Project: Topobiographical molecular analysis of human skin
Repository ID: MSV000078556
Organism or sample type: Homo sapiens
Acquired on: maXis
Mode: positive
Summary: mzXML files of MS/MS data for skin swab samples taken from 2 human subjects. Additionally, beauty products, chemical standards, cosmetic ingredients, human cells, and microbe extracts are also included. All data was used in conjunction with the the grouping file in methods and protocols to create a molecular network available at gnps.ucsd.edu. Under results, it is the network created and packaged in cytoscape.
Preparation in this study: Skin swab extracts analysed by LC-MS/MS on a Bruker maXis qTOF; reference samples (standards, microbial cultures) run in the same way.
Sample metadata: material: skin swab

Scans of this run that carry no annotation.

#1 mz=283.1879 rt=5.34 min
105.071	2
107.083	2
115.078	2
141.020	2
147.029	2
148.081	2
153.124	3
176.108	2
177.085	2
180.096	3
192.085	2
193.119	4
195.074	4
205.199	2
212.086	2
213.080	2
229.028	2
243.229	2
246.162	2
247.175	2
250.094	2
251.140	2
252.265	2
256.111	2
263.200	3
281.132	3
281.239	3
283.186	100

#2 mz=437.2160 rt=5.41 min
105.034	2
112.084	1
114.093	1
115.074	1
122.103	1
123.043	1
125.096	2
149.059	1
157.083	1
177.088	1
205.131	1
209.192	1
245.142	1
283.150	1
289.190	1
315.170	1
330.790	1
333.653	1
334.097	2
335.093	1
373.150	1
417.065	1
417.232	1
418.255	1
434.187	1
435.019	1
435.274	3
437.214	100

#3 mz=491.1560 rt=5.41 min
105.032	13
149.057	21
149.096	3
150.060	5
153.087	4
179.001	3
197.009	3
215.018	4
249.038	5
267.053	4
273.072	4
285.066	3
327.053	3
334.095	100
334.160	3
335.100	17
336.093	6
345.062	4
353.064	4
371.080	7
389.087	3
471.355	3
475.105	11
475.300	4
476.106	8
477.107	3
489.206	12
489.280	4

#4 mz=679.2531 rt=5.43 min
91.052	3
95.049	3
105.073	3
116.066	3
117.065	3
135.081	4
145.101	3
149.065	3
163.024	3
163.107	4
167.067	3
175.068	3
243.152	3
335.217	4
337.103	54
338.105	9
339.106	5
339.232	4
365.134	100
366.138	26
367.142	10
377.230	4
519.257	4
590.378	3
607.529	3
629.358	4
677.367	3
677.407	5

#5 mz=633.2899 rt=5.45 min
109.061	8
109.105	7
147.117	9
149.059	12
155.106	6
245.219	7
263.235	11
281.248	46
282.250	15
289.137	64
290.143	8
299.257	43
300.261	13
317.271	10
318.265	8
319.220	10
337.105	27
338.104	7
365.134	46
365.183	7
366.135	15
443.289	8
579.395	9
612.398	8
630.408	7
631.359	9
631.414	14
633.288	100

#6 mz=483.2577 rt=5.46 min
105.032	2
105.071	2
141.111	2
166.133	2
222.100	2
233.165	2
239.113	2
255.148	2
258.186	2
273.165	3
280.190	2
289.141	3
294.209	2
305.148	2
308.130	2
315.223	2
316.103	2
323.140	2
325.116	2
359.208	2
373.062	2
410.865	2
447.308	2
465.303	2
467.285	2
481.198	2
481.285	4
483.255	100

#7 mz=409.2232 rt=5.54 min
91.053	6
105.032	5
119.048	41
120.052	9
137.058	5
177.089	48
183.107	4
191.105	100
192.110	9
193.111	7
201.112	8
202.113	6
209.115	8
215.126	7
217.080	5
229.145	4
244.138	4
251.046	6
273.168	27
274.177	9
287.185	4
293.207	6
371.279	4
372.246	6
377.198	5
391.204	10
393.041	4
407.234	4

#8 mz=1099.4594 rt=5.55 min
91.050	7
119.085	7
123.078	8
145.100	10
181.100	7
183.117	7
221.131	8
223.151	8
247.145	8
250.180	7
361.223	7
376.237	11
495.364	7
537.280	8
679.310	8
739.330	19
799.346	9
800.357	8
859.375	25
881.527	7
919.385	15
920.391	8
979.412	10
980.406	7
981.423	7
1095.499	9
1096.503	9
1099.458	100

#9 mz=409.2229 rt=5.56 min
91.053	7
92.060	4
93.072	4
105.032	14
106.033	4
119.048	37
120.052	8
121.068	4
129.052	10
137.055	5
177.089	68
178.091	6
191.105	100
192.109	17
195.100	9
201.115	8
209.147	4
219.139	4
225.052	5
256.114	4
273.167	26
274.170	6
287.184	6
390.255	5
391.215	9
400.701	4
407.168	5
407.235	4

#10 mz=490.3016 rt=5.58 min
101.058	16
129.056	7
133.101	10
144.109	7
147.115	9
165.089	8
183.101	9
185.055	7
195.136	7
201.109	32
255.158	100
256.161	20
273.170	58
275.169	10
290.161	7
333.178	7
365.198	8
401.219	33
402.216	7
439.296	13
453.326	8
455.256	20
470.291	9
473.272	19
473.348	8
474.264	8
474.293	13
488.337	8

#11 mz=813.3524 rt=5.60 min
93.068	7
105.069	7
121.103	9
147.113	5
167.080	7
197.010	5
203.140	5
219.136	5
227.128	8
245.152	5
311.149	8
380.251	7
417.191	9
419.287	6
514.252	8
529.372	6
573.266	7
589.837	5
621.774	6
641.339	5
732.351	9
733.360	8
794.513	6
809.472	7
810.444	6
811.412	5
811.505	13
813.352	100

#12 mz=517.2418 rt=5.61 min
105.031	8
107.084	5
109.068	3
117.089	9
131.081	3
144.111	3
145.101	3
149.025	4
159.078	3
163.074	24
167.106	3
177.091	5
192.098	3
221.109	4
230.073	3
261.105	7
266.165	3
287.158	3
321.102	5
336.171	3
343.211	3
417.205	3
459.735	3
471.222	3
503.358	3
515.210	3
515.289	5
517.239	100

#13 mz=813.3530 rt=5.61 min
110.079	5
119.087	8
125.100	5
127.078	6
145.101	11
153.071	6
157.099	11
177.088	5
198.139	5
210.137	6
223.150	6
227.133	7
251.180	13
289.177	6
349.158	7
393.196	6
394.203	7
417.183	7
469.299	5
505.276	5
508.799	7
579.358	6
633.273	6
734.398	6
810.387	6
810.437	6
811.430	7
813.349	100

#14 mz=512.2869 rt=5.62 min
112.044	9
129.053	9
131.083	9
131.106	9
150.098	9
159.117	14
177.089	21
185.117	8
199.111	9
201.113	9
227.130	8
255.148	8
273.171	14
277.142	20
287.226	8
317.214	12
333.210	10
368.220	9
377.148	10
401.214	100
402.216	19
425.169	8
459.319	10
461.348	14
477.308	12
488.250	8
509.275	18
510.337	10

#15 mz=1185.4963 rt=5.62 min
157.098	9
185.095	7
193.098	7
231.121	7
247.141	7
257.135	6
335.191	8
385.207	6
443.253	7
563.296	9
683.339	6
765.338	18
766.353	9
825.364	11
885.389	13
886.380	9
945.406	12
946.411	9
1005.424	19
1006.429	14
1065.437	15
1066.459	13
1067.447	7
1125.472	9
1126.470	8
1181.558	7
1183.541	7
1185.491	100

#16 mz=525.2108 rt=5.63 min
105.035	3
111.041	5
115.035	3
128.057	3
157.084	5
163.072	4
177.094	3
177.123	3
223.133	3
253.137	3
273.171	4
282.147	3
295.158	3
305.087	4
305.139	3
311.173	3
365.233	3
377.193	14
392.206	3
395.758	4
427.209	3
471.346	3
473.363	5
487.238	3
489.358	4
509.336	5
523.314	5
525.209	100

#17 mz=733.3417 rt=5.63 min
121.097	15
125.093	10
137.093	11
149.019	15
163.075	10
165.086	10
191.102	12
193.050	13
201.103	14
211.186	11
242.117	10
249.099	10
273.104	10
278.220	11
307.129	10
365.134	11
371.217	15
445.229	11
497.293	11
573.401	11
579.329	11
642.659	11
662.419	11
719.432	11
730.406	18
730.458	13
731.494	13
733.342	100

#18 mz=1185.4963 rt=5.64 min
129.074	12
131.086	9
141.072	7
159.081	7
206.103	7
210.132	9
211.109	8
243.123	6
247.142	6
259.148	7
384.242	7
385.211	12
511.341	7
563.300	15
705.328	13
765.339	7
826.375	12
885.389	12
945.415	11
946.403	8
1005.427	13
1006.429	7
1065.452	11
1066.443	10
1067.463	6
1127.472	8
1182.539	11
1185.497	100

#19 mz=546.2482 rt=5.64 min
101.058	8
105.034	14
111.043	14
129.090	31
177.090	27
178.093	7
201.111	10
207.077	12
261.110	10
273.167	31
329.197	24
330.196	10
335.124	15
336.127	10
337.106	24
337.238	7
343.243	7
377.196	100
378.198	21
379.166	6
401.212	31
407.191	8
473.272	10
529.220	11
529.313	12
530.301	8
530.347	7
544.351	7

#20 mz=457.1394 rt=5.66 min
101.092	3
105.032	20
106.038	4
107.036	3
110.980	3
135.074	4
148.115	2
149.129	3
175.069	2
177.089	48
178.095	6
207.138	2
253.141	2
255.129	3
261.113	4
262.182	3
267.160	3
279.083	3
287.097	2
350.195	3
371.206	3
373.216	2
421.241	2
425.259	3
438.310	3
441.228	3
455.257	3
457.137	100

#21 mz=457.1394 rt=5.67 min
105.033	20
121.105	2
131.083	2
139.112	2
143.110	2
167.103	2
177.090	40
178.091	7
212.045	2
217.085	3
227.124	3
243.217	2
267.102	3
277.216	2
278.243	2
287.105	2
288.872	2
291.194	2
303.116	2
305.229	2
306.109	2
342.307	2
363.217	3
364.187	2
439.309	4
441.316	3
455.253	4
457.138	100

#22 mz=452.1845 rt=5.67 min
93.072	5
105.033	25
106.037	5
116.063	5
147.115	5
155.104	6
163.151	5
166.122	9
169.124	5
176.148	5
177.090	100
178.094	31
189.131	5
208.129	7
227.082	5
241.100	5
255.132	5
276.155	5
280.228	7
285.053	6
292.159	6
293.245	5
333.246	5
335.176	5
356.155	5
371.244	6
434.211	8
450.314	11

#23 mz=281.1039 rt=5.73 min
105.033	11
121.001	3
123.010	4
129.021	2
141.020	8
147.030	4
153.029	9
159.037	3
170.992	4
177.092	6
185.011	10
191.135	2
197.012	3
203.020	8
213.081	3
217.080	3
220.086	3
221.033	3
223.858	3
226.084	17
229.089	4
239.065	3
241.071	3
257.068	8
275.079	16
276.080	3
279.231	4
281.103	100

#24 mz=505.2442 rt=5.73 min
95.087	3
97.063	5
105.033	15
105.070	3
111.041	3
123.044	4
129.054	3
171.123	3
177.088	28
178.094	6
183.102	4
199.139	3
212.144	3
247.133	3
253.158	3
254.147	3
273.167	4
291.151	4
377.194	67
378.195	8
469.327	3
471.300	3
471.337	3
485.321	4
487.343	4
503.300	5
503.340	3
505.240	100

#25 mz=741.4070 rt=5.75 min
119.088	12
125.096	16
149.096	11
160.077	12
169.098	10
225.047	14
227.127	12
239.132	11
254.003	11
272.083	14
285.225	11
289.177	12
300.176	11
337.105	16
365.133	11
415.218	11
418.168	11
495.342	12
539.322	17
605.791	12
689.418	11
691.406	13
737.438	17
738.455	12
738.904	13
739.389	11
739.447	11
741.404	100

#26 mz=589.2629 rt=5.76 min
105.032	4
149.058	3
164.076	2
194.057	2
246.145	4
254.152	2
261.112	3
294.218	3
295.209	2
338.153	2
377.202	3
387.242	3
401.221	2
417.176	2
440.756	2
535.318	2
551.287	3
553.330	3
557.323	3
569.323	4
570.344	3
571.356	5
572.375	2
586.329	2
587.277	16
587.340	3
587.351	4
589.260	100

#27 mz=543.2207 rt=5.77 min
105.031	3
117.068	1
123.047	1
125.096	1
131.085	2
132.089	1
157.100	1
161.123	1
177.089	4
178.090	2
183.099	1
195.100	1
199.088	1
201.111	2
226.059	1
237.159	1
261.111	1
363.210	1
377.195	2
399.175	1
437.241	1
487.343	1
498.494	2
505.356	1
511.316	1
523.349	1
541.298	2
543.219	100

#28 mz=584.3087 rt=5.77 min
105.037	17
111.042	14
123.118	15
125.058	22
138.096	14
140.078	14
142.104	15
144.049	14
146.891	14
155.065	15
177.090	59
183.134	18
227.127	29
245.137	19
255.154	34
273.167	16
291.198	19
337.134	21
349.162	20
373.185	40
377.192	33
428.262	15
444.275	14
549.268	18
566.332	15
581.368	34
582.315	17
584.310	100

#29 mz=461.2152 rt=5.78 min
97.061	4
105.031	7
132.061	5
139.110	4
153.065	4
173.100	4
177.092	6
191.068	5
194.032	4
221.150	4
227.106	4
259.146	5
261.109	4
273.150	7
279.129	4
302.104	5
312.142	4
319.095	4
319.199	4
358.680	4
362.115	4
415.250	4
424.280	4
442.256	4
443.356	5
447.317	4
459.322	4
461.213	100

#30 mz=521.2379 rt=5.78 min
105.032	35
109.109	9
177.090	100
178.090	19
179.071	22
180.072	13
199.095	59
201.109	33
209.147	9
217.108	11
218.107	8
227.124	9
231.120	9
235.154	9
291.171	8
293.210	9
327.142	17
328.141	9
345.148	12
377.192	24
379.171	15
399.201	37
409.243	9
487.333	9
498.497	10
504.333	11
519.269	11
519.321	16

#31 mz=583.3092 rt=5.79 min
93.072	9
116.033	8
152.075	9
163.074	12
177.090	22
209.039	8
212.141	8
245.065	8
245.141	12
257.121	8
259.136	9
261.110	21
267.155	11
268.149	8
292.195	9
327.116	8
349.158	17
373.183	8
397.228	10
406.697	8
453.701	8
549.312	8
557.220	8
569.341	10
580.309	9
581.317	16
581.356	17
583.302	100

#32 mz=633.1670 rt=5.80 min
163.074	4
307.093	100
308.096	17
309.096	3
349.059	43
350.061	10
367.070	2

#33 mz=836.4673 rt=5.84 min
99.044	8
101.058	14
111.042	48
129.052	31
183.102	8
201.111	100
202.111	16
273.169	24
274.164	7
401.214	50
402.214	9
419.225	7
423.199	7
441.207	13
473.271	11
495.255	10
569.253	14
601.319	16
623.301	9
673.379	9
729.368	8
769.355	7
801.422	44
802.429	23
803.432	17
819.438	31
820.441	13
836.465	80

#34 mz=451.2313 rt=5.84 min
95.087	7
123.080	7
125.065	7
129.065	6
135.120	7
137.124	6
143.127	7
145.106	7
177.084	9
215.151	6
219.144	6
255.176	6
269.185	6
273.189	6
277.206	7
280.117	7
296.224	7
299.212	6
303.284	6
327.188	6
329.129	7
336.185	6
356.181	7
387.241	6
396.288	6
426.084	6
434.680	7
451.229	100

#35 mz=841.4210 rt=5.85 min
111.046	4
128.993	3
183.099	5
201.112	13
209.157	3
255.158	3
263.201	3
274.168	3
313.162	4
363.224	3
423.204	3
424.200	4
441.211	4
442.444	3
495.256	7
496.262	9
540.782	4
569.259	6
623.313	7
641.312	11
695.368	6
803.443	3
804.502	3
820.426	4
837.448	4
839.405	6
839.507	6
841.418	100

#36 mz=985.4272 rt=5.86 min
107.083	13
117.067	8
121.100	10
129.070	8
131.082	7
145.101	8
169.122	6
185.102	6
193.099	7
195.115	9
197.131	8
209.129	9
222.136	7
233.135	7
303.205	8
363.232	6
461.263	9
505.257	9
565.269	6
625.298	6
626.300	8
685.317	12
745.330	10
746.338	9
805.357	7
905.442	7
981.486	10
985.426	100

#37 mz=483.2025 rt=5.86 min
105.032	63
106.034	8
111.043	12
123.040	10
143.092	6
161.078	6
177.090	100
178.094	33
179.097	7
189.134	6
201.111	18
202.122	6
205.114	6
229.106	6
253.167	6
267.189	6
273.167	43
274.170	9
293.173	6
302.668	6
345.226	21
346.227	10
376.237	7
377.196	51
465.274	7
467.264	33
481.315	9
483.202	12

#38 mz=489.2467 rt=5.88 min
111.044	3
111.080	3
113.086	3
122.101	3
127.114	3
135.083	4
137.094	3
141.092	3
151.113	3
153.026	4
165.122	4
197.171	3
209.080	4
223.094	3
225.181	3
228.060	3
245.136	10
273.168	3
281.113	3
295.186	7
453.323	3
455.309	3
455.351	4
469.322	6
471.295	3
471.347	4
487.341	8
489.244	100

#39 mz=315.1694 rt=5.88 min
105.032	19
106.035	4
123.118	7
127.107	4
129.056	6
135.119	4
138.101	5
149.059	66
149.133	4
150.063	5
167.067	7
171.100	5
173.121	4
175.011	15
177.090	13
178.090	6
193.119	4
211.126	4
233.156	4
237.219	4
277.213	4
279.232	8
280.270	4
284.758	4
299.223	6
313.161	11
313.225	5
315.168	100

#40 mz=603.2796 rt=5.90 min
105.031	17
106.037	3
123.907	2
153.028	7
163.074	5
164.077	3
165.125	2
175.011	2
261.110	10
293.187	7
294.183	2
313.152	2
313.234	2
315.170	8
333.128	2
362.202	2
365.132	10
366.145	4
377.192	10
378.203	2
389.196	2
401.261	2
459.185	2
481.242	2
565.383	2
569.334	3
601.370	2
603.276	100

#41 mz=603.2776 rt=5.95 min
85.084	2
98.981	2
105.032	3
107.081	2
139.110	3
147.103	3
149.096	2
153.029	14
165.086	2
177.089	4
205.141	2
261.108	8
263.084	2
273.165	2
293.187	17
294.189	4
313.165	3
315.167	13
363.186	2
364.183	3
365.134	8
366.139	6
569.361	3
587.302	6
588.309	3
600.347	3
601.372	3
603.276	100

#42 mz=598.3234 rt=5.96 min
105.033	41
111.044	15
123.043	15
147.102	13
153.030	16
163.074	22
177.090	100
201.111	19
259.153	82
260.164	15
289.214	14
293.184	58
303.107	15
307.187	18
363.172	21
363.694	13
365.137	25
371.236	13
377.194	30
378.200	15
387.200	31
412.237	14
459.260	17
460.260	14
563.284	94
564.287	31
581.293	20
596.418	13

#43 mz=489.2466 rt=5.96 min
93.072	1
101.059	1
109.099	1
111.044	2
121.105	1
153.029	2
178.092	2
184.101	2
237.152	1
245.131	2
273.169	2
293.182	1
295.182	1
317.168	1
330.225	1
437.336	1
451.316	1
453.350	2
457.301	1
471.291	1
473.274	13
474.278	5
475.271	3
485.953	1
487.214	1
487.304	2
487.336	2
489.244	100

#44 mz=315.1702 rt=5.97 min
105.033	12
113.093	1
117.066	3
128.059	2
149.058	44
150.063	6
150.147	1
153.124	2
157.080	2
164.115	2
165.125	2
167.144	2
175.012	9
177.091	5
189.030	2
189.128	2
193.025	2
197.155	2
242.123	2
255.238	2
277.226	2
279.236	3
280.243	2
286.051	2
301.089	2
313.157	4
313.214	3
315.167	100

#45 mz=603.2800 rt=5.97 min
105.033	9
107.083	5
111.043	3
118.083	3
125.058	3
153.029	16
170.103	3
177.093	4
179.107	3
249.143	4
261.108	13
289.126	4
293.187	29
294.186	8
315.165	29
363.164	3
365.139	8
377.194	4
395.192	3
564.278	3
584.355	4
585.359	3
586.317	3
587.314	4
588.303	4
597.389	4
601.324	4
603.276	100

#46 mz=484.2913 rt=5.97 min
101.057	8
105.034	28
111.046	11
123.046	9
123.087	8
129.056	7
153.030	7
155.103	10
169.119	7
177.090	100
178.094	12
183.095	10
201.109	18
227.126	9
245.139	10
267.155	13
273.168	70
274.172	10
359.182	8
377.192	16
395.201	10
447.297	10
449.254	25
450.257	10
464.372	8
465.320	15
467.263	27
469.318	7

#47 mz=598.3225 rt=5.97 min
105.031	20
111.042	13
125.096	8
129.052	10
153.030	16
177.090	100
178.094	14
201.113	18
209.116	12
259.151	20
273.171	15
293.189	24
337.101	8
363.180	9
377.194	57
378.197	22
387.196	12
401.214	14
459.263	7
505.240	8
563.282	54
564.285	26
565.289	7
579.339	7
595.308	31
595.395	7
596.308	31
598.322	19

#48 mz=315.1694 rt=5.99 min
99.046	4
105.033	17
138.097	4
149.059	93
149.099	6
150.062	17
155.067	4
159.118	5
175.012	13
177.091	9
178.093	4
185.136	5
189.126	4
201.130	9
209.146	5
243.209	7
245.224	6
247.142	5
259.210	5
261.219	6
264.719	4
277.213	4
279.232	5
280.230	5
281.096	4
313.161	19
313.214	4
315.168	100

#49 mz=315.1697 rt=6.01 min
104.897	2
105.033	22
106.035	5
115.076	7
123.045	5
129.054	3
135.115	3
149.059	50
150.062	14
166.146	4
167.069	3
175.009	9
177.020	3
177.090	25
178.094	6
178.119	2
191.104	3
193.125	4
201.118	2
203.140	3
219.212	3
221.221	5
279.229	3
295.069	3
297.149	3
299.195	4
313.159	9
315.170	100

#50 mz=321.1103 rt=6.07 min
105.034	7
106.041	5
138.064	3
141.119	4
151.118	3
164.984	3
174.140	3
176.998	4
177.089	15
177.157	3
178.095	5
191.069	4
193.050	6
193.119	3
194.123	4
199.108	3
204.136	4
217.203	4
234.201	3
245.183	3
245.230	3
306.136	3
319.189	3
319.236	3
321.109	100

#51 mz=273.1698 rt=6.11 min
101.058	7
111.043	10
112.044	3
129.054	23
132.061	2
137.092	2
148.069	2
165.091	3
166.089	3
183.101	8
183.124	3
184.100	3
201.112	18
202.111	5
207.135	3
211.103	3
219.215	2
225.217	3
273.169	100
